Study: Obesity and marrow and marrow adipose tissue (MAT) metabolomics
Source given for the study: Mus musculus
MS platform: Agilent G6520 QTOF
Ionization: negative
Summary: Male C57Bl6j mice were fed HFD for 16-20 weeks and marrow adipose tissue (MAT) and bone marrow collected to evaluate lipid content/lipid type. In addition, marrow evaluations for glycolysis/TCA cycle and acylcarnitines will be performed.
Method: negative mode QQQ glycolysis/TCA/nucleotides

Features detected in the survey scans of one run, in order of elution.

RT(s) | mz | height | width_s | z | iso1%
1303 | 164.8 | 5.3e2 | 19 | - | -
1305 | 327.0 | 4.6e2 | 25 | - | -
1305 | 368.9 | 3.4e2 | 25 | - | -
1306 | 274.1 | 3.1e2 | 11 | - | -
1306 | 375.2 | 3.1e2 | 8 | - | -
1306 | 173.1 | 2.9e2 | 20 | - | -
1307 | 367.9 | 5.1e2 | 29 | - | -
1308 | 449.3 | 6.0e2 | 10 | - | -
1308 | 119.0 | 5.0e2 | 7 | - | -
1308 | 486.3 | 4.4e2 | 37 | - | -
1308 | 214.9 | 3.6e2 | 15 | - | -
1308 | 545.3 | 2.9e2 | 14 | - | -
1308 | 665.3 | 2.6e2 | 9 | - | -
1309 | 345.1 | 5.1e2 | 7 | - | -
1309 | 116.1 | 3.3e2 | 10 | - | -
1310 | 197.8 | 8.0e2 | 25 | - | -
1310 | 403.0 | 4.1e2 | 17 | - | -
1310 | 419.2 | 3.7e2 | 12 | - | -
1310 | 460.2 | 3.7e2 | 9 | - | -
1310 | 332.1 | 3.3e2 | 16 | - | -
1311 | 199.8 | 5.6e2 | 22 | - | -
1311 | 169.0 | 3.4e2 | 14 | - | -
1312 | 275.0 | 5.0e2 | 9 | - | -
1312 | 404.9 | 3.9e2 | 19 | - | -
1312 | 211.9 | 3.8e2 | 7 | - | -
1312 | 516.3 | 2.9e2 | 15 | - | -
1312 | 261.1 | 2.6e2 | 9 | - | -
1313 | 850.1 | 7.6e2 | 11 | - | -
1313 | 663.3 | 3.0e2 | 9 | - | -
1314 | 439.0 | 4.8e2 | 6 | - | -
1314 | 514.3 | 3.0e2 | 14 | - | -
1315 | 367.0 | 6.4e2 | 9 | - | -
1315 | 341.0 | 5.2e2 | 12 | - | -
1315 | 111.0 | 4.7e2 | 6 | - | -
1315 | 119.0 | 4.1e2 | 11 | - | -
1315 | 354.9 | 3.8e2 | 9 | - | -
1316 | 344.0 | 7.5e2 | 20 | - | -
1316 | 458.9 | 4.1e2 | 5 | - | -
1316 | 449.3 | 3.8e2 | 10 | - | -
1316 | 390.3 | 3.4e2 | 6 | - | -
